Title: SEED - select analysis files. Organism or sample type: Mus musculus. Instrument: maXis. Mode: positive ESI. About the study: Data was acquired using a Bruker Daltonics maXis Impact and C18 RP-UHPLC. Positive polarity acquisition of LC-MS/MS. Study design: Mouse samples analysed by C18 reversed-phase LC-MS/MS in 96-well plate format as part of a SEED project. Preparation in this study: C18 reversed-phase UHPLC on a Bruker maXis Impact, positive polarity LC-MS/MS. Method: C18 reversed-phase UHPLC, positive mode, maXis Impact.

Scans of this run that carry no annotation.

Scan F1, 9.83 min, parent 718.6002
87.0465 = 15.70
117.0942 = 7.42
254.2514 = 8.39
266.2896 = 13.67
284.3040 = 27.00
285.3079 = 6.96
302.3139 = 7.47
520.5198 = 27.91
521.5238 = 8.09
538.5327 = 100.00
539.5361 = 44.31
540.5429 = 9.34
556.5408 = 53.27
557.5461 = 19.09

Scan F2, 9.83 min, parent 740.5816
528.3618 = 1.81
529.3798 = 1.04
578.5303 = 3.57
579.5256 = 1.58
737.5129 = 4.11
738.5234 = 2.57
738.5757 = 1.98
740.5828 = 100.00

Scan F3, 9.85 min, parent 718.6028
87.0476 = 15.34
254.2537 = 7.82
266.2907 = 10.67
284.3032 = 30.64
285.3051 = 5.54
302.3130 = 7.97
520.5228 = 24.41
521.5255 = 9.48
538.5335 = 100.00
539.5369 = 35.57
540.5414 = 8.33
556.5435 = 46.14
557.5455 = 17.57
558.5509 = 4.23

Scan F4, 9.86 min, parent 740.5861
578.5275 = 2.93
737.5277 = 4.94
738.5352 = 2.61
738.5711 = 2.98
740.5836 = 100.00

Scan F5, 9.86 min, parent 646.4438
81.0350 = 2.92
99.0826 = 5.22
157.1276 = 8.48
215.1713 = 4.34
353.2362 = 2.61
371.2451 = 3.19
623.4426 = 3.56
646.4441 = 100.00

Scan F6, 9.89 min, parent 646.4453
90.9777 = 4.12
99.0823 = 3.37
157.1271 = 9.05
158.1300 = 3.02
226.9591 = 4.54
371.2484 = 6.10
623.4394 = 5.03
623.9393 = 4.83
643.4401 = 3.11
646.4437 = 100.00

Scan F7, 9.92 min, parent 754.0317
87.0458 = 100.00
117.0956 = 20.23
145.0900 = 22.07
203.1325 = 34.03
226.9585 = 13.79
233.1791 = 11.84
261.1775 = 12.41
417.2580 = 8.73
754.0396 = 9.66

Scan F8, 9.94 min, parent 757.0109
87.0459 = 28.47
145.0894 = 3.16
157.1258 = 1.99
200.1264 = 4.53
203.1344 = 6.96
229.1487 = 2.92
233.1802 = 2.25
261.1754 = 3.61
341.2024 = 3.33
399.2481 = 1.95
591.3812 = 2.07
734.0079 = 2.92
754.5336 = 1.95
757.0100 = 100.00

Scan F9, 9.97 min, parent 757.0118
87.0457 = 24.05
145.0887 = 2.69
200.1265 = 3.64
203.1329 = 9.01
204.1367 = 1.96
226.9560 = 1.53
261.1765 = 3.39
359.2114 = 1.61
399.2454 = 2.07
417.2566 = 2.91
733.5067 = 3.89
734.0079 = 1.90
754.0371 = 2.12
757.0087 = 100.00

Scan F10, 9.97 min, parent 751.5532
87.0462 = 100.00
117.0935 = 18.29
145.0879 = 9.03
157.1263 = 4.66
175.1376 = 8.99
200.1252 = 9.89
203.1327 = 30.86
233.1796 = 8.51
261.1786 = 12.54
319.2180 = 7.17
341.2005 = 7.17
399.2434 = 6.23
417.2521 = 8.32
475.3050 = 6.30

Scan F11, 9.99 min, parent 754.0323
87.0459 = 100.00
117.0946 = 16.11
145.0873 = 10.10
175.1366 = 6.38
203.1320 = 32.86
204.1347 = 6.49
233.1793 = 12.02
261.1753 = 11.46
319.2179 = 7.55
417.2552 = 10.52
475.2997 = 6.08
591.3784 = 7.32
734.0101 = 6.31
754.0359 = 6.49

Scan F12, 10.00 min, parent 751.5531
81.0342 = 5.97
87.0460 = 100.00
117.0938 = 19.70
145.0880 = 10.53
175.1368 = 13.05
200.1277 = 14.65
203.1319 = 29.64
216.9264 = 6.89
229.1465 = 8.25
261.1770 = 14.12
341.2019 = 9.12
399.2439 = 5.97
417.2543 = 8.15
533.3398 = 6.70

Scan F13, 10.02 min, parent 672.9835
87.0470 = 20.29
99.0812 = 16.10
117.0940 = 19.01
157.1259 = 76.51
215.1694 = 33.67
226.9582 = 16.59
352.8362 = 12.24
652.4600 = 14.01
652.9649 = 14.01
669.4432 = 97.41
669.9456 = 100.00
670.4457 = 51.86

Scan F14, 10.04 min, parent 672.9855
87.0460 = 39.72
117.0935 = 16.75
157.1274 = 100.00
215.1709 = 24.87
233.1817 = 21.59
371.2541 = 26.78
429.2939 = 25.05
646.9244 = 15.03
652.4592 = 44.56
652.9706 = 19.86
669.4442 = 95.17
669.9455 = 95.70
670.4438 = 64.06
670.9391 = 21.41

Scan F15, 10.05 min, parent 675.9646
87.0462 = 5.02
115.0754 = 4.10
157.1259 = 20.71
206.1426 = 4.89
215.1707 = 5.35
273.2113 = 3.26
429.2887 = 4.48
652.4633 = 3.56
652.9671 = 8.96
675.9629 = 100.00

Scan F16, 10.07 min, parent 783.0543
87.0463 = 100.00
117.0941 = 19.70
145.0916 = 24.13
200.1254 = 20.64
203.1327 = 38.60
229.1472 = 19.30
233.1790 = 26.15
261.1740 = 13.27
457.2863 = 17.03
496.3289 = 12.60
725.8615 = 15.15
763.5276 = 13.54
779.5375 = 13.54
780.5286 = 14.34

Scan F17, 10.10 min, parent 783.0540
87.0464 = 100.00
88.0502 = 8.12
117.0946 = 12.72
145.0899 = 9.49
175.1367 = 7.75
200.1252 = 14.92
203.1327 = 28.17
261.1737 = 11.85
319.2184 = 9.95
341.2026 = 6.42
533.3445 = 5.30
707.4645 = 5.18
763.0416 = 6.01
779.5206 = 5.01

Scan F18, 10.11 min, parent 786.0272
87.0461 = 21.75
145.0884 = 3.33
200.1268 = 5.96
203.1335 = 8.46
229.1486 = 2.28
258.1690 = 2.67
261.1732 = 4.54
341.2046 = 1.76
399.2469 = 1.72
417.2491 = 3.03
783.5578 = 4.36
783.8902 = 2.71
784.2299 = 3.50
786.0333 = 100.00

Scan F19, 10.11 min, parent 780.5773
87.0464 = 100.00
115.0784 = 9.31
117.0937 = 22.01
157.1270 = 11.84
175.1389 = 7.10
200.1250 = 10.87
203.1326 = 36.82
229.1461 = 10.17
233.1832 = 10.39
261.1758 = 8.77
319.2195 = 12.92
417.2563 = 10.28
475.2977 = 8.50
707.4557 = 6.73

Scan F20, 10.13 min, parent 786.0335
81.0338 = 3.55
87.0462 = 35.11
145.0889 = 2.25
200.1264 = 4.35
203.1330 = 7.76
261.1749 = 4.37
341.2006 = 2.55
417.2531 = 2.88
475.2981 = 2.25
763.5383 = 2.47
765.5034 = 2.08
783.0586 = 2.10
783.5548 = 3.75
786.0324 = 100.00

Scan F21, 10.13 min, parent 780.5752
81.0331 = 7.61
87.0464 = 100.00
117.0937 = 17.00
145.0875 = 9.11
175.1399 = 8.92
200.1279 = 13.65
203.1331 = 41.11
204.1361 = 7.81
233.1817 = 7.57
261.1777 = 11.00
319.2181 = 9.51
417.2538 = 7.77
649.4243 = 8.25
762.5325 = 7.50

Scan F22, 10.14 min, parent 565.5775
90.9772 = 12.77
158.9678 = 20.91
226.9581 = 27.03
281.3020 = 14.51
282.2867 = 99.41
283.2880 = 25.95
299.3106 = 26.32
300.3152 = 10.82
309.3340 = 25.56
310.3177 = 100.00
311.3188 = 29.47
327.3431 = 26.93
328.3463 = 9.34
563.3831 = 10.66

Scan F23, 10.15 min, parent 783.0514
87.0461 = 100.00
88.0497 = 11.11
99.0828 = 11.64
117.0932 = 15.41
145.0906 = 9.54
175.1383 = 10.03
200.1256 = 14.61
203.1322 = 44.80
233.1792 = 11.49
261.1746 = 12.57
341.1997 = 9.22
762.5217 = 7.61
763.0281 = 5.95
783.0516 = 8.31

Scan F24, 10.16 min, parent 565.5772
158.9674 = 15.95
226.9555 = 22.19
281.3022 = 13.07
282.2847 = 100.00
283.2888 = 24.15
299.3124 = 24.94
300.3141 = 7.36
309.3327 = 15.72
310.3174 = 83.94
311.3222 = 16.88
327.3453 = 27.64
562.3367 = 8.49
563.3851 = 8.99
565.5816 = 10.41

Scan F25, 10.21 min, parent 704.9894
81.0338 = 3.84
99.0824 = 5.14
115.0768 = 3.80
157.1255 = 23.69
158.9667 = 5.37
177.1243 = 2.98
226.9564 = 17.41
362.9373 = 3.28
430.3434 = 4.10
565.5114 = 4.25
681.4872 = 5.89
681.9886 = 3.17
702.4783 = 3.02
704.9839 = 100.00

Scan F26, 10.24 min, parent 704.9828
87.0438 = 3.54
157.1254 = 16.08
158.1314 = 3.42
158.9661 = 4.16
226.9552 = 11.58
353.2369 = 3.57
429.2958 = 3.30
429.3410 = 11.58
430.3417 = 5.67
564.5043 = 4.58
565.5112 = 7.19
681.4776 = 3.73
681.9847 = 3.85
704.9866 = 100.00

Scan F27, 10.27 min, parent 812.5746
87.0459 = 100.00
99.0824 = 6.90
117.0944 = 16.56
145.0885 = 14.69
175.1368 = 10.66
200.1266 = 36.28
203.1331 = 43.07
204.1365 = 7.32
233.1787 = 8.05
258.1702 = 7.11
261.1737 = 20.18
359.2112 = 7.16
533.3414 = 6.59
812.5719 = 8.00

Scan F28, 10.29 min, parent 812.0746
87.0461 = 100.00
99.0834 = 5.33
117.0932 = 12.94
145.0895 = 13.33
157.1262 = 6.26
175.1370 = 7.73
200.1265 = 13.99
203.1330 = 33.54
229.1491 = 5.72
261.1746 = 10.54
341.1998 = 7.21
417.2473 = 5.36
791.5483 = 6.31
812.0760 = 7.68

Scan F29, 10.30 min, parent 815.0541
81.0325 = 2.60
87.0461 = 24.05
145.0907 = 2.12
200.1265 = 5.19
203.1326 = 10.19
229.1476 = 2.51
261.1743 = 4.76
341.2018 = 1.98
417.2542 = 2.01
457.2820 = 1.89
812.0682 = 3.13
812.5704 = 2.36
813.0779 = 1.92
815.0547 = 100.00

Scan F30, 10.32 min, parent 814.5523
81.0334 = 2.82
87.0462 = 24.78
117.0938 = 2.00
145.0894 = 3.44
200.1269 = 4.91
203.1332 = 6.85
229.1480 = 2.55
261.1764 = 2.21
341.2031 = 2.78
707.4631 = 1.91
791.5578 = 2.01
812.0780 = 2.67
812.5754 = 2.32
814.5529 = 100.00

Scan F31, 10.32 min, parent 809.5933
87.0463 = 100.00
88.0490 = 5.50
117.0934 = 16.61
145.0894 = 9.79
157.1265 = 5.47
175.1380 = 9.11
200.1252 = 12.66
203.1327 = 40.01
233.1804 = 7.97
261.1780 = 15.22
319.2207 = 5.13
341.2003 = 6.70
417.2545 = 5.62
791.5535 = 6.55

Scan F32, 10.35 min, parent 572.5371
252.2756 = 15.09
254.2551 = 5.42
264.2729 = 24.80
265.2600 = 14.55
270.2829 = 6.84
282.2853 = 100.00
283.2908 = 29.17
300.2969 = 40.48
301.2979 = 7.72
536.5115 = 11.25
537.5160 = 8.54
554.5247 = 64.60
555.5245 = 26.17
570.7253 = 17.38

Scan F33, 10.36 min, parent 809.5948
87.0457 = 100.00
99.0826 = 17.85
117.0935 = 12.26
145.0900 = 21.26
175.1375 = 12.19
200.1257 = 18.80
203.1326 = 28.52
233.1779 = 12.55
261.1724 = 18.51
319.2167 = 14.51
341.2003 = 11.98
417.2509 = 11.76
475.2947 = 10.38
765.5131 = 13.65

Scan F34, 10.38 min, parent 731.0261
87.0458 = 14.20
99.0826 = 17.90
115.0781 = 12.81
157.1260 = 59.08
215.1678 = 17.90
226.9569 = 29.59
429.3018 = 14.79
564.5074 = 18.30
594.5162 = 69.38
595.5192 = 19.80
727.4879 = 77.00
727.9875 = 100.00
728.4863 = 39.11
729.0134 = 12.90

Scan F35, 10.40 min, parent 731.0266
87.0466 = 29.79
99.0820 = 20.09
157.1259 = 72.22
215.1694 = 13.09
226.9581 = 29.08
233.1826 = 27.81
594.5176 = 45.34
710.5056 = 16.71
711.0020 = 18.69
727.4863 = 100.00
727.9914 = 80.62
728.4987 = 30.96
728.9942 = 23.83
729.4891 = 14.14

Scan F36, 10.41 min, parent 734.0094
87.0458 = 4.95
90.9789 = 3.07
99.0797 = 5.99
157.1263 = 15.99
177.1219 = 5.38
215.1712 = 6.08
226.9565 = 12.12
371.2452 = 3.98
429.3393 = 3.86
594.5204 = 7.69
595.5167 = 3.34
596.5337 = 3.19
710.5003 = 3.77
734.0043 = 100.00

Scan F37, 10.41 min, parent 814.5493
87.0463 = 15.30
117.0936 = 3.13
200.1278 = 5.37
203.1335 = 7.23
229.1457 = 2.72
261.1790 = 3.03
319.2143 = 4.20
341.2014 = 2.27
591.3801 = 2.70
733.5045 = 3.05
734.0089 = 2.62
765.5086 = 2.44
812.5745 = 3.67
814.5520 = 100.00

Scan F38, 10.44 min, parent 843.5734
87.0462 = 26.07
145.0892 = 5.38
200.1275 = 6.68
203.1321 = 11.13
226.9582 = 2.51
229.1488 = 3.18
258.1711 = 1.88
261.1732 = 4.83
319.2169 = 2.26
341.1981 = 1.89
417.2583 = 3.04
841.1003 = 5.10
841.6012 = 3.95
843.5732 = 100.00

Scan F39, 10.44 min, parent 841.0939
87.0462 = 100.00
117.0944 = 14.99
145.0911 = 9.69
175.1367 = 8.07
200.1261 = 23.49
203.1322 = 37.77
204.1403 = 4.96
226.9554 = 6.69
229.1479 = 8.03
233.1779 = 10.84
261.1750 = 21.86
319.2173 = 8.65
417.2552 = 6.03
841.1025 = 9.07

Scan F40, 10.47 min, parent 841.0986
87.0461 = 100.00
117.0936 = 10.94
145.0878 = 11.90
175.1338 = 11.22
200.1247 = 17.74
203.1319 = 45.04
204.1345 = 5.80
226.9567 = 6.93
229.1455 = 5.83
233.1787 = 8.75
261.1750 = 12.38
319.2184 = 10.33
399.2445 = 5.83
841.0939 = 9.47

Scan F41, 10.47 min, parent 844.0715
87.0463 = 28.36
145.0895 = 3.55
200.1257 = 6.27
203.1316 = 8.85
204.1374 = 2.07
229.1467 = 1.97
261.1744 = 3.37
475.2985 = 2.23
533.3470 = 2.07
591.3841 = 2.01
841.0989 = 6.25
841.6023 = 4.51
842.0935 = 2.66
844.0764 = 100.00

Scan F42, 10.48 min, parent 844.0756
87.0462 = 25.35
145.0894 = 2.33
200.1255 = 6.53
203.1319 = 8.21
229.1468 = 3.76
261.1733 = 3.20
319.2173 = 1.96
417.2506 = 2.20
475.2932 = 1.75
821.0785 = 2.03
821.5705 = 1.68
841.0930 = 2.03
841.6003 = 6.47
844.0748 = 100.00

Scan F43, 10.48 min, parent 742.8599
87.0457 = 100.00
99.0813 = 15.34
117.0915 = 31.86
145.0881 = 17.49
157.1248 = 22.44
175.1354 = 20.96
203.1328 = 32.18
233.1788 = 15.34
261.1767 = 31.18
319.2206 = 18.48
447.3046 = 16.17
467.3252 = 16.33
475.2959 = 19.14
533.3382 = 16.17

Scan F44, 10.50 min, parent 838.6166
87.0460 = 100.00
117.0929 = 12.34
145.0897 = 18.53
175.1363 = 15.94
200.1257 = 35.77
203.1319 = 41.97
226.9558 = 12.20
233.1804 = 8.83
261.1739 = 13.40
417.2530 = 9.52
475.2982 = 6.29
515.3361 = 5.55
533.3470 = 6.01
823.5580 = 6.88

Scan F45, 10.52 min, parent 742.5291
87.0454 = 100.00
117.0936 = 60.30
175.1360 = 22.02
200.1260 = 31.74
203.1332 = 46.83
226.9538 = 19.04
233.1772 = 28.76
261.1706 = 21.03
417.2531 = 37.30
467.3291 = 18.25
533.3366 = 28.37
539.3585 = 18.85
649.4493 = 18.05
737.5186 = 21.42

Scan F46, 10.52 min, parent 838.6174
87.0456 = 100.00
117.0936 = 17.97
145.0882 = 19.30
200.1255 = 19.04
203.1316 = 38.67
226.9556 = 19.36
229.1463 = 9.72
261.1769 = 18.29
319.2197 = 10.41
359.2041 = 9.97
417.2547 = 10.28
475.3063 = 12.00
533.3373 = 9.97
591.3863 = 8.25

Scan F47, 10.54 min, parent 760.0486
157.1249 = 17.96
215.1653 = 8.94
216.9275 = 15.52
226.9553 = 22.58
352.9065 = 8.61
727.9747 = 7.64
756.5055 = 57.67
757.0081 = 100.00
757.4011 = 7.31
757.5151 = 50.83
758.0172 = 23.32

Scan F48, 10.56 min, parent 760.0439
99.0825 = 28.54
115.0763 = 14.17
117.0931 = 16.50
157.1257 = 78.96
158.9682 = 23.58
206.1417 = 13.35
216.9308 = 19.34
226.9548 = 35.84
429.2910 = 11.74
756.5107 = 82.37
757.0104 = 100.00
757.5167 = 67.19
758.0203 = 19.43
758.5225 = 12.45

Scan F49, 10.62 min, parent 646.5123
90.9779 = 2.97
216.9278 = 4.59
226.9577 = 2.90
443.3512 = 2.45
578.5222 = 100.00
579.5251 = 42.82
580.5289 = 8.37

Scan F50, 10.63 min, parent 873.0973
81.0324 = 4.35
87.0459 = 30.65
117.0958 = 2.66
145.0898 = 2.43
200.1273 = 5.26
203.1324 = 8.20
226.9566 = 2.99
229.1475 = 2.91
261.1755 = 3.97
417.2566 = 2.72
870.1263 = 6.18
870.6172 = 9.24
871.1259 = 2.53
873.0969 = 100.00

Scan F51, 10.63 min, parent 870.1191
81.0339 = 13.00
87.0460 = 100.00
99.0830 = 7.97
117.0934 = 18.20
145.0895 = 17.72
175.1382 = 11.90
200.1260 = 24.44
203.1313 = 40.53
226.9559 = 8.76
261.1733 = 30.74
309.2825 = 13.06
319.2207 = 14.32
341.2010 = 8.54
870.1216 = 13.53

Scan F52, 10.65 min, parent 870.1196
81.0344 = 12.23
87.0460 = 100.00
117.0933 = 18.65
145.0896 = 10.50
175.1350 = 9.98
200.1261 = 29.61
203.1325 = 45.56
226.9597 = 10.78
229.1463 = 14.48
233.1779 = 9.98
261.1736 = 21.04
309.2806 = 8.34
649.4285 = 12.13
870.1146 = 20.20

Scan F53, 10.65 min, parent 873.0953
81.0337 = 2.09
87.0458 = 18.58
88.0486 = 1.80
145.0885 = 4.17
200.1257 = 7.26
203.1320 = 8.62
229.1462 = 2.61
261.1776 = 2.99
319.2175 = 1.90
417.2539 = 1.85
870.1155 = 2.71
870.6196 = 4.82
871.1119 = 2.93
873.0963 = 100.00

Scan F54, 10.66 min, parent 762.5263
99.0798 = 5.26
115.0785 = 5.10
157.1263 = 13.60
158.9727 = 4.25
206.1406 = 7.22
215.1671 = 5.58
216.9292 = 8.76
226.9566 = 20.18
727.4907 = 6.21
739.5250 = 4.51
760.0743 = 4.25
760.1658 = 4.30
762.5277 = 100.00

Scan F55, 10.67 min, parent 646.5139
216.9282 = 3.65
226.9527 = 3.35
576.5087 = 6.53
577.5109 = 3.38
578.5229 = 100.00
579.5244 = 37.89
580.5222 = 6.37

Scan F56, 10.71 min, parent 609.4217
87.0448 = 18.21
158.9662 = 13.24
186.1302 = 9.19
200.9582 = 15.73
299.3092 = 8.53
310.3161 = 7.70
505.3450 = 10.09
609.4230 = 100.00

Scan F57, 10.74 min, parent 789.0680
87.0448 = 7.43
117.0937 = 7.24
157.1252 = 41.75
158.1293 = 7.72
177.1232 = 7.72
215.1664 = 7.24
218.9248 = 7.82
226.9583 = 20.69
769.0457 = 7.43
785.5299 = 86.57
786.0334 = 100.00
786.5297 = 49.00
787.0400 = 7.34
789.0703 = 7.82

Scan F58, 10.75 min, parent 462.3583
90.9789 = 30.91
107.9732 = 5.92
158.9681 = 36.82
226.9571 = 6.74
459.3378 = 6.06
462.3591 = 100.00

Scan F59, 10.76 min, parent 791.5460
87.0453 = 4.44
99.0826 = 6.33
157.1246 = 21.96
175.1354 = 3.29
206.1413 = 2.68
215.1648 = 3.84
216.9272 = 3.32
226.9551 = 8.69
371.2415 = 4.15
411.2798 = 2.65
429.2914 = 3.00
768.5501 = 2.49
788.5541 = 4.15
791.5474 = 100.00

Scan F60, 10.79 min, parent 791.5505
99.0822 = 5.55
117.0936 = 5.22
157.1259 = 16.88
158.1284 = 2.93
158.9648 = 3.09
177.1195 = 5.62
206.1427 = 4.75
216.1703 = 2.89
216.9267 = 3.92
226.9554 = 11.51
273.2115 = 5.25
371.2473 = 3.86
545.3790 = 3.26
791.5447 = 100.00

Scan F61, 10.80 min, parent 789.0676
81.0340 = 9.91
99.0814 = 23.30
115.0780 = 12.20
157.1263 = 79.59
206.1409 = 9.78
215.1689 = 9.78
216.9258 = 17.99
226.9546 = 26.20
235.1673 = 11.71
768.5546 = 11.47
785.5267 = 81.79
786.0250 = 100.00
786.5364 = 57.23
787.0396 = 37.55

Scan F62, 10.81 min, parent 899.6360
87.0457 = 100.00
117.0945 = 13.48
145.0889 = 12.44
175.1364 = 12.18
200.1267 = 13.83
203.1308 = 21.07
204.1346 = 8.36
226.9555 = 18.23
233.1798 = 11.00
261.1746 = 14.71
309.2841 = 11.00
319.2185 = 7.79
359.2156 = 10.27
899.6327 = 25.98

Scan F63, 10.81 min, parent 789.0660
87.0459 = 30.22
90.9786 = 13.54
99.0815 = 17.87
117.0904 = 23.25
157.1261 = 55.47
216.9255 = 18.01
226.9558 = 20.76
233.1799 = 14.72
756.5031 = 15.37
768.5283 = 15.25
785.5277 = 100.00
786.0317 = 88.43
786.5232 = 59.91
787.0187 = 23.39

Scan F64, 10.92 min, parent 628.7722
90.9763 = 6.19
157.1262 = 4.52
158.9671 = 14.35
216.1427 = 13.27
216.9284 = 6.15
218.9233 = 5.45
226.9561 = 6.19
313.2032 = 5.03
380.2494 = 4.89
389.2625 = 6.24
505.3393 = 4.33
563.3917 = 4.84
621.4249 = 4.42
628.7717 = 100.00

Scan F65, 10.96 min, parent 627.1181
117.0909 = 15.33
158.9675 = 34.74
175.1352 = 17.81
216.1423 = 23.65
216.9276 = 46.00
226.9548 = 100.00
380.2519 = 16.35
447.2998 = 20.00
496.3443 = 15.92
505.3419 = 25.83
554.8861 = 14.45
621.4213 = 26.42
624.0397 = 20.14
625.4213 = 16.64

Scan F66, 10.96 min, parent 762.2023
87.0457 = 56.98
90.9782 = 13.54
145.0885 = 17.49
158.9655 = 18.33
200.1240 = 24.83
203.1292 = 41.60
216.9261 = 36.82
226.9573 = 100.00
258.1595 = 13.68
261.1749 = 14.81
319.2149 = 13.68
352.9090 = 15.09
592.5466 = 17.49
727.4766 = 15.37

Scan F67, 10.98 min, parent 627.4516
90.9776 = 40.94
157.1065 = 48.63
158.9665 = 100.00
216.9252 = 78.86
226.9551 = 96.14
342.2296 = 36.25
389.2560 = 31.59
438.3029 = 41.75
447.3025 = 58.50
563.3812 = 39.84
621.4282 = 35.72
622.4262 = 30.76
624.0377 = 30.22
625.4091 = 32.15

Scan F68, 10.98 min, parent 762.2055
81.0344 = 20.30
87.0459 = 64.36
117.0923 = 25.71
157.1269 = 19.65
158.9643 = 51.61
203.1323 = 53.76
216.9265 = 38.67
218.9244 = 36.50
226.9554 = 100.00
261.1754 = 25.49
352.9025 = 34.13
362.9281 = 22.89
592.5287 = 23.33
727.9750 = 20.52

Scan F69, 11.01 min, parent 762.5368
87.0449 = 100.00
145.0896 = 17.55
158.9676 = 23.77
200.1282 = 27.05
203.1310 = 21.20
216.9258 = 28.88
226.9561 = 78.96
229.1499 = 21.57
233.1785 = 30.54
258.1685 = 23.58
385.2465 = 16.09
481.8055 = 17.19
626.4218 = 17.92
759.5065 = 18.29

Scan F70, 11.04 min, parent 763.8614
87.0460 = 41.25
99.0810 = 7.51
145.0885 = 7.47
157.1237 = 7.07
175.1325 = 9.04
200.1239 = 13.95
203.1306 = 6.43
216.9264 = 7.81
226.9551 = 21.41
229.1472 = 8.25
258.1654 = 11.69
261.1746 = 8.25
352.8983 = 6.73
763.8561 = 100.00

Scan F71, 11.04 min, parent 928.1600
87.0456 = 100.00
117.0936 = 20.63
145.0869 = 20.74
175.1359 = 22.36
200.1243 = 33.76
203.1298 = 51.56
226.9544 = 20.30
229.1472 = 30.40
233.1799 = 17.48
258.1706 = 18.90
261.1740 = 23.89
309.2855 = 12.38
417.2554 = 18.68
928.1636 = 28.88

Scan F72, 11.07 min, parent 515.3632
80.9502 = 5.04
90.9783 = 12.32
158.9684 = 14.09
175.0345 = 7.21
176.0711 = 7.93
226.9552 = 11.01
469.3211 = 6.09
513.4232 = 5.24
515.3623 = 100.00

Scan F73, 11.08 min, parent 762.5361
87.0458 = 45.70
117.0935 = 26.34
145.0880 = 17.14
157.1251 = 17.25
200.1255 = 15.23
203.1310 = 20.53
216.9277 = 16.82
226.9557 = 100.00
229.1481 = 21.48
233.1782 = 13.87
452.2921 = 13.76
691.5590 = 37.04
692.5524 = 12.60
748.8544 = 14.39

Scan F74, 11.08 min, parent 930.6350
87.0457 = 19.90
145.0890 = 3.57
175.1367 = 5.33
200.1273 = 6.13
203.1329 = 6.82
226.9572 = 5.09
229.1461 = 3.96
261.1741 = 3.51
309.2814 = 3.87
319.2160 = 4.32
901.6106 = 3.19
928.1515 = 10.75
928.6569 = 6.43
930.6334 = 100.00

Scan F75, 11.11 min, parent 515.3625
90.9762 = 6.19
107.9688 = 5.22
158.9662 = 12.10
175.0388 = 6.70
184.8927 = 4.60
226.9575 = 7.72
469.3296 = 6.41
515.3619 = 100.00

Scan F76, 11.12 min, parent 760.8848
81.0334 = 35.55
87.0454 = 100.00
157.1253 = 32.84
158.9665 = 39.09
200.1239 = 53.86
203.1317 = 45.53
216.9275 = 35.96
226.9542 = 87.94
475.2861 = 48.44
691.5569 = 48.44
692.5568 = 34.30
757.0089 = 53.86
757.5070 = 71.53
758.0128 = 31.81

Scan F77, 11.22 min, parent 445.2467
90.9749 = 6.46
107.9680 = 6.67
158.9656 = 5.22
341.2026 = 9.36
399.2399 = 14.05
443.2957 = 7.70
443.3406 = 14.75
445.2463 = 100.00

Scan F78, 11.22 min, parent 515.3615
90.9768 = 8.72
142.9414 = 4.63
158.9647 = 12.28
175.0366 = 5.46
226.9578 = 5.31
515.3602 = 100.00

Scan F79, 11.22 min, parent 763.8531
87.0460 = 32.46
88.0489 = 8.34
158.9679 = 9.08
200.1232 = 14.74
203.1305 = 8.16
216.9267 = 12.36
218.9247 = 8.77
226.9564 = 35.38
229.1473 = 7.55
352.9008 = 7.86
362.9280 = 6.88
417.2644 = 9.92
591.3787 = 6.94
763.8552 = 100.00

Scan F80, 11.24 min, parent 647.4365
90.9780 = 5.88
117.0930 = 7.06
142.9405 = 7.82
164.9232 = 12.90
175.1348 = 7.52
226.9572 = 11.49
438.2937 = 6.91
447.3028 = 6.41
467.3135 = 8.75
496.3405 = 6.22
505.3467 = 12.79
563.3814 = 6.57
621.4189 = 6.87
647.4343 = 100.00

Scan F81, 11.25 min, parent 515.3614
90.9787 = 10.83
106.9508 = 4.71
107.9671 = 4.95
158.9672 = 13.13
226.9549 = 9.54
469.3315 = 5.36
513.3341 = 5.00
515.3615 = 100.00

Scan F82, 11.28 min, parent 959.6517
87.0459 = 27.05
99.0834 = 4.08
145.0898 = 7.98
175.1380 = 4.25
200.1225 = 7.93
203.1312 = 7.24
226.9505 = 8.33
229.1493 = 8.15
309.2841 = 7.42
341.1935 = 5.46
420.8953 = 4.64
957.1740 = 6.37
957.6746 = 9.63
959.6545 = 100.00

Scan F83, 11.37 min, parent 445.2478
90.9736 = 8.72
107.9685 = 6.24
158.9675 = 11.35
199.0777 = 7.02
341.2026 = 5.39
399.2377 = 32.91
443.3049 = 10.35
443.3429 = 21.98
445.2462 = 100.00

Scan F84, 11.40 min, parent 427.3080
90.9789 = 39.62
158.9673 = 49.15
226.9538 = 19.19
427.3078 = 100.00

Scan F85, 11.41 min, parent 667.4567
87.0447 = 20.91
90.9782 = 5.16
158.9667 = 13.97
226.9551 = 32.90
261.1727 = 4.45
313.2060 = 5.16
409.2748 = 7.09
438.2958 = 5.22
563.3823 = 5.22
651.7885 = 4.61
667.4555 = 100.00

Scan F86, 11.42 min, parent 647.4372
158.9661 = 9.61
164.9209 = 12.39
216.9224 = 5.48
226.9523 = 12.19
232.9106 = 5.42
349.1717 = 7.72
409.2722 = 5.89
615.4798 = 9.21
631.4949 = 5.48
647.4374 = 100.00

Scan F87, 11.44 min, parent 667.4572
87.0453 = 15.06
90.9765 = 8.37
115.0759 = 2.75
158.9662 = 17.46
203.1313 = 2.75
226.9544 = 26.25
351.2345 = 3.91
380.2453 = 4.95
563.3799 = 2.72
603.4130 = 2.90
647.4427 = 2.84
651.4370 = 3.03
652.1026 = 3.39
667.4561 = 100.00

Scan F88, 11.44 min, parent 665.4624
87.0447 = 41.16
117.0921 = 30.05
158.9662 = 60.50
203.1314 = 20.58
226.9554 = 100.00
261.1744 = 17.38
341.1944 = 16.14
362.9355 = 16.97
409.2693 = 19.89
496.3344 = 19.89
505.3361 = 19.75
563.3806 = 17.94
621.4209 = 15.58
663.4195 = 16.97

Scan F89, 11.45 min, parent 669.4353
87.0453 = 2.76
90.9791 = 5.06
158.9660 = 15.43
226.9554 = 24.37
448.3040 = 2.28
646.4376 = 2.68
646.9420 = 2.94
651.7654 = 2.48
666.7780 = 62.79
667.1136 = 87.89
667.1870 = 2.71
667.4567 = 100.00
667.7935 = 70.95
669.4386 = 29.10

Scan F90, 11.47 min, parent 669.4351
87.0452 = 7.73
158.9664 = 10.86
226.9547 = 20.48
389.2605 = 2.63
438.2857 = 3.07
447.2935 = 2.83
651.4515 = 2.61
651.7822 = 2.97
666.7803 = 68.12
667.1138 = 82.67
667.3026 = 2.51
667.4551 = 100.00
667.7948 = 81.98
669.4351 = 24.84

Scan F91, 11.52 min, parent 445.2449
90.9769 = 12.48
158.9668 = 7.34
226.9575 = 5.75
243.9480 = 4.96
341.2031 = 5.87
399.2392 = 23.80
400.2442 = 10.59
443.3107 = 13.46
443.3394 = 15.42
445.2464 = 100.00
